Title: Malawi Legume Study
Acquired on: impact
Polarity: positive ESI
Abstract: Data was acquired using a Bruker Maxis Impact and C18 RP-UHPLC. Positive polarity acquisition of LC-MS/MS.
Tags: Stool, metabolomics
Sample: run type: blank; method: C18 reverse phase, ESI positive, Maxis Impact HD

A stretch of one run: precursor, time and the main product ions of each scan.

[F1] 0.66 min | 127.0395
```text
m/z 82.064: 4;
m/z 84.959: 29;
m/z 102.972: 12;
m/z 110.031: 3;
m/z 120.980: 2;
m/z 127.040: 100
```

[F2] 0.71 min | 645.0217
```text
m/z 227.095: 15;
m/z 333.403: 20;
m/z 338.063: 12;
m/z 345.208: 16;
m/z 388.894: 13;
m/z 391.857: 18;
m/z 415.240: 17;
m/z 426.891: 16;
m/z 431.223: 12;
m/z 449.439: 22;
m/z 470.752: 16;
m/z 494.665: 21;
m/z 505.001: 14;
m/z 512.953: 17;
m/z 520.950: 37;
m/z 538.523: 18;
m/z 568.860: 19;
m/z 586.582: 32;
m/z 599.003: 17;
m/z 599.148: 15;
m/z 645.027: 100
```

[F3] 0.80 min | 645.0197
```text
m/z 158.980: 50;
m/z 196.988: 40;
m/z 254.932: 62;
m/z 272.934: 50;
m/z 338.204: 48;
m/z 396.053: 45;
m/z 406.833: 52;
m/z 463.839: 38;
m/z 468.932: 38;
m/z 542.017: 83;
m/z 551.438: 62;
m/z 552.051: 55;
m/z 552.098: 100;
m/z 586.742: 43;
m/z 620.100: 45
```

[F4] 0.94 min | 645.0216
```text
m/z 185.027: 29;
m/z 196.944: 30;
m/z 212.939: 23;
m/z 286.938: 31;
m/z 314.818: 27;
m/z 325.939: 21;
m/z 331.211: 23;
m/z 339.017: 23;
m/z 359.860: 21;
m/z 367.820: 27;
m/z 375.805: 47;
m/z 415.390: 20;
m/z 428.879: 38;
m/z 455.976: 61;
m/z 456.854: 27;
m/z 502.923: 22;
m/z 517.304: 31;
m/z 523.914: 20;
m/z 529.857: 46;
m/z 539.126: 19;
m/z 545.961: 34;
m/z 547.080: 29;
m/z 548.549: 40;
m/z 552.294: 33;
m/z 569.872: 33;
m/z 572.112: 19;
m/z 585.806: 18;
m/z 590.954: 23;
m/z 630.755: 18;
m/z 645.016: 100
```

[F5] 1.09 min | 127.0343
```text
m/z 84.962: 100;
m/z 86.960: 15;
m/z 102.970: 69;
m/z 109.029: 24
```

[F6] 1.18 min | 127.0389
```text
m/z 84.961: 45;
m/z 102.972: 6;
m/z 109.011: 6;
m/z 115.017: 5;
m/z 127.039: 100
```

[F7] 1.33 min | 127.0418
```text
m/z 77.006: 4;
m/z 84.961: 30;
m/z 99.043: 4;
m/z 101.020: 6;
m/z 102.945: 3;
m/z 102.970: 19;
m/z 108.042: 3;
m/z 109.026: 4;
m/z 116.974: 2;
m/z 127.040: 100
```

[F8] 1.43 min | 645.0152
```text
m/z 283.940: 20;
m/z 294.955: 22;
m/z 311.909: 22;
m/z 317.282: 27;
m/z 338.922: 28;
m/z 366.817: 21;
m/z 383.032: 19;
m/z 391.838: 16;
m/z 403.413: 21;
m/z 415.128: 20;
m/z 450.759: 22;
m/z 462.771: 22;
m/z 465.857: 19;
m/z 470.831: 18;
m/z 492.512: 16;
m/z 507.853: 16;
m/z 508.313: 29;
m/z 515.936: 22;
m/z 521.317: 24;
m/z 532.617: 20;
m/z 590.521: 20;
m/z 602.000: 21;
m/z 603.996: 20;
m/z 610.752: 29;
m/z 611.528: 31;
m/z 643.252: 26;
m/z 645.014: 100
```

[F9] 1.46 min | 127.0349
```text
m/z 84.960: 100;
m/z 99.044: 20;
m/z 102.969: 56;
m/z 114.046: 27
```

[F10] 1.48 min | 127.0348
```text
m/z 81.029: 40;
m/z 84.961: 100;
m/z 85.959: 21;
m/z 95.047: 21;
m/z 102.969: 18;
m/z 109.051: 31;
m/z 120.984: 15;
m/z 125.018: 24
```

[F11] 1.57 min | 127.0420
```text
m/z 84.961: 42;
m/z 85.963: 5;
m/z 102.976: 6;
m/z 108.981: 4;
m/z 120.987: 6;
m/z 125.072: 3;
m/z 127.038: 100
```

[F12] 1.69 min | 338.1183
```text
m/z 81.033: 63;
m/z 123.123: 80;
m/z 141.028: 59;
m/z 177.014: 63;
m/z 206.973: 51;
m/z 211.962: 66;
m/z 215.027: 54;
m/z 218.997: 78;
m/z 242.993: 63;
m/z 247.119: 49;
m/z 251.049: 59;
m/z 257.016: 54;
m/z 272.957: 61;
m/z 279.945: 54;
m/z 280.051: 41;
m/z 280.305: 100;
m/z 286.021: 61;
m/z 286.969: 54;
m/z 296.157: 51;
m/z 296.946: 63;
m/z 313.202: 63;
m/z 313.907: 39;
m/z 314.934: 63;
m/z 314.962: 73;
m/z 318.666: 49;
m/z 323.196: 98;
m/z 336.405: 71
```

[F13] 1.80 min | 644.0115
```text
m/z 204.057: 8;
m/z 206.930: 7;
m/z 265.077: 8;
m/z 336.986: 7;
m/z 367.804: 6;
m/z 367.930: 7;
m/z 415.867: 5;
m/z 438.767: 5;
m/z 441.988: 8;
m/z 474.540: 7;
m/z 490.103: 10;
m/z 496.956: 10;
m/z 504.483: 7;
m/z 508.898: 13;
m/z 511.151: 5;
m/z 511.829: 6;
m/z 518.924: 6;
m/z 520.867: 8;
m/z 527.097: 7;
m/z 537.785: 5;
m/z 563.546: 10;
m/z 572.018: 6;
m/z 572.185: 6;
m/z 575.052: 7;
m/z 584.050: 10;
m/z 607.336: 7;
m/z 621.151: 7;
m/z 622.023: 14;
m/z 644.007: 100
```

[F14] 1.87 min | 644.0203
```text
m/z 160.956: 49;
m/z 304.872: 60;
m/z 305.046: 49;
m/z 330.909: 70;
m/z 335.042: 56;
m/z 337.186: 84;
m/z 348.946: 49;
m/z 367.909: 77;
m/z 369.403: 49;
m/z 387.725: 60;
m/z 391.857: 67;
m/z 394.908: 49;
m/z 406.885: 74;
m/z 410.779: 70;
m/z 411.943: 65;
m/z 417.889: 72;
m/z 425.211: 77;
m/z 430.909: 60;
m/z 452.328: 51;
m/z 462.316: 84;
m/z 473.082: 65;
m/z 484.012: 51;
m/z 507.437: 63;
m/z 507.935: 60;
m/z 510.930: 63;
m/z 517.004: 81;
m/z 522.952: 60;
m/z 529.510: 72;
m/z 536.321: 72;
m/z 565.531: 56;
m/z 571.244: 58;
m/z 577.957: 47;
m/z 578.382: 74;
m/z 581.188: 47;
m/z 598.985: 100;
m/z 618.908: 77
```

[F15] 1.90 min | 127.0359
```text
m/z 84.960: 100;
m/z 85.946: 10;
m/z 102.966: 11;
m/z 113.026: 8
```

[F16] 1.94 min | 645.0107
```text
m/z 145.049: 34;
m/z 237.954: 49;
m/z 247.897: 30;
m/z 275.824: 31;
m/z 313.825: 60;
m/z 335.955: 37;
m/z 364.997: 47;
m/z 391.834: 27;
m/z 394.299: 31;
m/z 400.907: 37;
m/z 407.439: 40;
m/z 415.197: 33;
m/z 416.851: 31;
m/z 430.991: 31;
m/z 440.466: 27;
m/z 468.362: 34;
m/z 471.968: 34;
m/z 481.897: 33;
m/z 506.966: 30;
m/z 515.999: 74;
m/z 517.004: 27;
m/z 523.855: 27;
m/z 527.641: 36;
m/z 530.287: 29;
m/z 533.519: 33;
m/z 549.304: 34;
m/z 566.185: 47;
m/z 570.303: 46;
m/z 582.856: 41;
m/z 583.001: 23;
m/z 601.581: 34;
m/z 645.015: 100
```

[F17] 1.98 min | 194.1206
```text
m/z 84.957: 10;
m/z 111.051: 6;
m/z 133.101: 7;
m/z 134.950: 6;
m/z 135.045: 14;
m/z 149.015: 6;
m/z 153.039: 6;
m/z 159.005: 8;
m/z 165.018: 5;
m/z 170.973: 12;
m/z 171.042: 9;
m/z 174.078: 9;
m/z 180.990: 7;
m/z 189.009: 6;
m/z 194.117: 100
```

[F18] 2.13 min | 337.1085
```text
m/z 112.990: 2;
m/z 136.107: 2;
m/z 193.910: 2;
m/z 205.011: 2;
m/z 213.100: 2;
m/z 226.999: 2;
m/z 228.926: 1;
m/z 230.995: 2;
m/z 251.998: 2;
m/z 282.973: 2;
m/z 284.701: 2;
m/z 292.923: 2;
m/z 295.202: 2;
m/z 306.971: 1;
m/z 313.199: 3;
m/z 314.957: 2;
m/z 319.220: 2;
m/z 321.888: 3;
m/z 333.022: 2;
m/z 337.105: 100
```

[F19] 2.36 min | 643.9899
```text
m/z 133.065: 51;
m/z 252.880: 53;
m/z 298.180: 53;
m/z 349.068: 64;
m/z 355.913: 44;
m/z 382.829: 51;
m/z 404.882: 62;
m/z 411.126: 84;
m/z 424.905: 38;
m/z 428.835: 44;
m/z 431.925: 40;
m/z 432.324: 64;
m/z 447.100: 40;
m/z 449.969: 38;
m/z 466.425: 100;
m/z 471.866: 38;
m/z 489.970: 58;
m/z 524.945: 42;
m/z 528.882: 38;
m/z 534.449: 49;
m/z 549.941: 67;
m/z 591.023: 49;
m/z 601.943: 42;
m/z 613.723: 53;
m/z 640.998: 100
```

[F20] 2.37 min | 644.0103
```text
m/z 90.978: 4;
m/z 115.040: 7;
m/z 173.083: 7;
m/z 180.117: 5;
m/z 310.919: 8;
m/z 314.920: 9;
m/z 321.026: 4;
m/z 339.232: 12;
m/z 353.914: 4;
m/z 382.241: 4;
m/z 384.889: 5;
m/z 403.706: 7;
m/z 426.885: 5;
m/z 433.135: 5;
m/z 443.951: 4;
m/z 454.775: 6;
m/z 456.863: 7;
m/z 457.400: 4;
m/z 477.970: 4;
m/z 499.996: 4;
m/z 511.298: 5;
m/z 517.696: 6;
m/z 524.992: 4;
m/z 533.196: 5;
m/z 535.022: 5;
m/z 550.884: 4;
m/z 556.335: 4;
m/z 567.090: 5;
m/z 572.761: 8;
m/z 584.153: 5;
m/z 613.023: 5;
m/z 628.957: 4;
m/z 639.504: 6;
m/z 644.016: 100
```

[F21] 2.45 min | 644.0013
```text
m/z 104.092: 43;
m/z 134.925: 51;
m/z 265.962: 57;
m/z 281.906: 57;
m/z 285.091: 65;
m/z 320.389: 73;
m/z 333.014: 68;
m/z 344.845: 62;
m/z 362.750: 86;
m/z 388.909: 51;
m/z 397.679: 76;
m/z 431.242: 43;
m/z 455.122: 73;
m/z 460.778: 49;
m/z 461.940: 76;
m/z 474.979: 62;
m/z 484.882: 100;
m/z 487.091: 68;
m/z 489.916: 65;
m/z 492.077: 46;
m/z 496.827: 46;
m/z 501.274: 46;
m/z 503.729: 49;
m/z 524.161: 62;
m/z 532.031: 59;
m/z 534.698: 73;
m/z 557.802: 43;
m/z 563.070: 76;
m/z 582.997: 57;
m/z 584.950: 59;
m/z 588.966: 95;
m/z 590.955: 89;
m/z 605.465: 59;
m/z 622.010: 70
```

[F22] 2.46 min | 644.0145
```text
m/z 183.113: 6;
m/z 192.004: 6;
m/z 245.895: 5;
m/z 267.980: 10;
m/z 272.957: 5;
m/z 279.078: 7;
m/z 285.065: 6;
m/z 305.957: 5;
m/z 318.984: 4;
m/z 327.885: 5;
m/z 332.945: 5;
m/z 337.939: 5;
m/z 341.413: 11;
m/z 360.908: 6;
m/z 377.225: 6;
m/z 378.053: 9;
m/z 381.951: 7;
m/z 416.264: 6;
m/z 418.231: 9;
m/z 418.803: 5;
m/z 426.877: 6;
m/z 437.220: 6;
m/z 440.832: 8;
m/z 450.488: 5;
m/z 489.704: 9;
m/z 491.933: 6;
m/z 501.040: 5;
m/z 508.928: 6;
m/z 511.876: 10;
m/z 520.992: 6;
m/z 540.395: 6;
m/z 545.614: 6;
m/z 574.485: 10;
m/z 626.796: 5;
m/z 641.006: 6;
m/z 644.016: 100
```

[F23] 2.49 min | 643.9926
```text
m/z 166.067: 49;
m/z 190.898: 47;
m/z 200.005: 88;
m/z 213.011: 51;
m/z 226.146: 47;
m/z 282.814: 53;
m/z 303.862: 65;
m/z 305.987: 58;
m/z 318.958: 79;
m/z 347.932: 53;
m/z 348.085: 79;
m/z 355.209: 58;
m/z 373.960: 70;
m/z 396.955: 58;
m/z 400.917: 70;
m/z 413.021: 51;
m/z 414.490: 58;
m/z 421.923: 51;
m/z 425.844: 49;
m/z 433.486: 77;
m/z 443.873: 65;
m/z 445.027: 72;
m/z 459.198: 51;
m/z 460.973: 58;
m/z 477.991: 60;
m/z 494.681: 60;
m/z 515.007: 51;
m/z 536.482: 84;
m/z 540.720: 72;
m/z 543.895: 74;
m/z 548.325: 56;
m/z 563.920: 51;
m/z 579.525: 65;
m/z 584.357: 60;
m/z 641.009: 100;
m/z 641.505: 49
```

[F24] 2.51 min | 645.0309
```text
m/z 99.082: 56;
m/z 213.120: 64;
m/z 214.141: 47;
m/z 291.050: 38;
m/z 304.025: 80;
m/z 315.039: 38;
m/z 342.171: 58;
m/z 359.096: 44;
m/z 369.188: 44;
m/z 391.170: 64;
m/z 406.998: 49;
m/z 422.328: 40;
m/z 426.985: 38;
m/z 440.882: 62;
m/z 441.897: 56;
m/z 449.922: 44;
m/z 451.473: 100;
m/z 459.301: 58;
m/z 471.995: 67;
m/z 478.953: 47;
m/z 485.016: 42;
m/z 499.959: 42;
m/z 501.541: 56;
m/z 521.872: 71;
m/z 532.203: 53;
m/z 535.104: 51;
m/z 559.440: 44;
m/z 560.055: 49;
m/z 562.972: 56;
m/z 564.103: 67;
m/z 568.076: 69;
m/z 570.666: 49;
m/z 603.501: 73;
m/z 608.447: 51;
m/z 617.964: 40;
m/z 618.817: 60
```

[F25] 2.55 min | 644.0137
```text
m/z 158.924: 8;
m/z 166.942: 6;
m/z 299.079: 5;
m/z 310.967: 11;
m/z 357.056: 8;
m/z 360.837: 6;
m/z 370.842: 6;
m/z 391.971: 5;
m/z 403.085: 6;
m/z 426.721: 5;
m/z 454.014: 9;
m/z 455.994: 7;
m/z 479.023: 6;
m/z 497.035: 8;
m/z 504.386: 10;
m/z 512.055: 6;
m/z 517.431: 8;
m/z 519.396: 6;
m/z 520.011: 10;
m/z 530.951: 5;
m/z 534.950: 5;
m/z 535.099: 5;
m/z 541.208: 5;
m/z 542.216: 5;
m/z 543.459: 6;
m/z 555.859: 6;
m/z 575.883: 10;
m/z 585.599: 6;
m/z 587.792: 9;
m/z 591.955: 5;
m/z 603.917: 6;
m/z 617.222: 6;
m/z 623.028: 6;
m/z 625.851: 6;
m/z 641.023: 6;
m/z 644.009: 100
```

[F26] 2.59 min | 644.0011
```text
m/z 131.076: 10;
m/z 218.884: 5;
m/z 221.888: 7;
m/z 246.920: 6;
m/z 248.873: 7;
m/z 272.028: 7;
m/z 291.874: 8;
m/z 328.980: 6;
m/z 342.759: 5;
m/z 360.895: 6;
m/z 368.886: 8;
m/z 371.882: 5;
m/z 382.369: 9;
m/z 398.249: 8;
m/z 408.064: 5;
m/z 409.029: 8;
m/z 429.230: 5;
m/z 431.248: 7;
m/z 446.967: 7;
m/z 455.101: 5;
m/z 472.931: 9;
m/z 513.028: 8;
m/z 518.969: 5;
m/z 530.829: 7;
m/z 535.948: 6;
m/z 547.020: 7;
m/z 554.990: 7;
m/z 563.706: 5;
m/z 575.901: 7;
m/z 582.023: 6;
m/z 585.021: 5;
m/z 597.897: 9;
m/z 624.978: 7;
m/z 628.858: 7;
m/z 640.999: 12;
m/z 644.009: 100
```

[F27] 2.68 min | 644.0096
```text
m/z 193.127: 7;
m/z 242.975: 4;
m/z 266.826: 6;
m/z 272.943: 9;
m/z 282.939: 5;
m/z 290.820: 4;
m/z 308.977: 5;
m/z 316.924: 5;
m/z 336.750: 4;
m/z 340.037: 6;
m/z 345.098: 8;
m/z 352.824: 6;
m/z 354.920: 4;
m/z 393.476: 4;
m/z 398.103: 4;
m/z 401.238: 4;
m/z 406.096: 7;
m/z 416.403: 10;
m/z 438.691: 5;
m/z 445.419: 5;
m/z 454.464: 5;
m/z 467.912: 6;
m/z 469.178: 5;
m/z 479.522: 5;
m/z 483.251: 4;
m/z 485.115: 5;
m/z 494.100: 5;
m/z 507.974: 5;
m/z 515.083: 11;
m/z 527.039: 5;
m/z 546.840: 4;
m/z 583.148: 5;
m/z 640.946: 8;
m/z 644.011: 100
```

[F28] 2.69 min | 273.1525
```text
m/z 84.961: 76;
m/z 153.035: 67;
m/z 157.139: 52;
m/z 161.015: 100;
m/z 191.020: 62;
m/z 191.107: 57;
m/z 205.033: 71;
m/z 210.922: 88;
m/z 212.070: 43;
m/z 221.038: 55;
m/z 228.963: 64;
m/z 231.061: 48;
m/z 233.974: 62;
m/z 243.099: 60;
m/z 244.123: 50;
m/z 252.003: 57;
m/z 257.930: 38;
m/z 262.095: 62;
m/z 266.915: 55;
m/z 271.266: 81
```

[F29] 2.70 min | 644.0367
```text
m/z 195.029: 42;
m/z 211.062: 38;
m/z 240.010: 51;
m/z 255.052: 45;
m/z 283.005: 43;
m/z 284.899: 53;
m/z 326.231: 49;
m/z 347.937: 45;
m/z 371.851: 42;
m/z 392.991: 49;
m/z 396.039: 64;
m/z 401.802: 38;
m/z 416.808: 57;
m/z 434.765: 42;
m/z 440.125: 43;
m/z 468.915: 47;
m/z 472.159: 38;
m/z 491.341: 47;
m/z 511.658: 36;
m/z 515.179: 66;
m/z 521.128: 42;
m/z 524.026: 43;
m/z 533.990: 42;
m/z 539.157: 51;
m/z 543.930: 38;
m/z 547.984: 51;
m/z 549.888: 38;
m/z 551.037: 42;
m/z 551.492: 49;
m/z 559.802: 100;
m/z 572.226: 43;
m/z 577.084: 40;
m/z 602.057: 42;
m/z 621.361: 60;
m/z 622.036: 91;
m/z 622.075: 58
```

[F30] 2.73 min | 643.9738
```text
m/z 149.013: 52;
m/z 158.927: 52;
m/z 171.071: 71;
m/z 179.073: 57;
m/z 225.031: 62;
m/z 244.825: 43;
m/z 246.955: 60;
m/z 267.056: 50;
m/z 271.097: 38;
m/z 285.878: 50;
m/z 290.100: 45;
m/z 314.947: 43;
m/z 322.860: 48;
m/z 337.092: 62;
m/z 374.865: 57;
m/z 393.778: 67;
m/z 395.373: 64;
m/z 424.974: 62;
m/z 428.246: 40;
m/z 444.826: 40;
m/z 445.227: 64;
m/z 445.748: 38;
m/z 448.040: 50;
m/z 482.184: 45;
m/z 498.238: 43;
m/z 511.432: 55;
m/z 514.837: 100;
m/z 516.764: 81;
m/z 542.577: 62;
m/z 563.504: 40;
m/z 568.603: 60;
m/z 577.830: 57;
m/z 579.820: 67;
m/z 586.846: 43;
m/z 599.788: 38;
m/z 602.031: 45
```
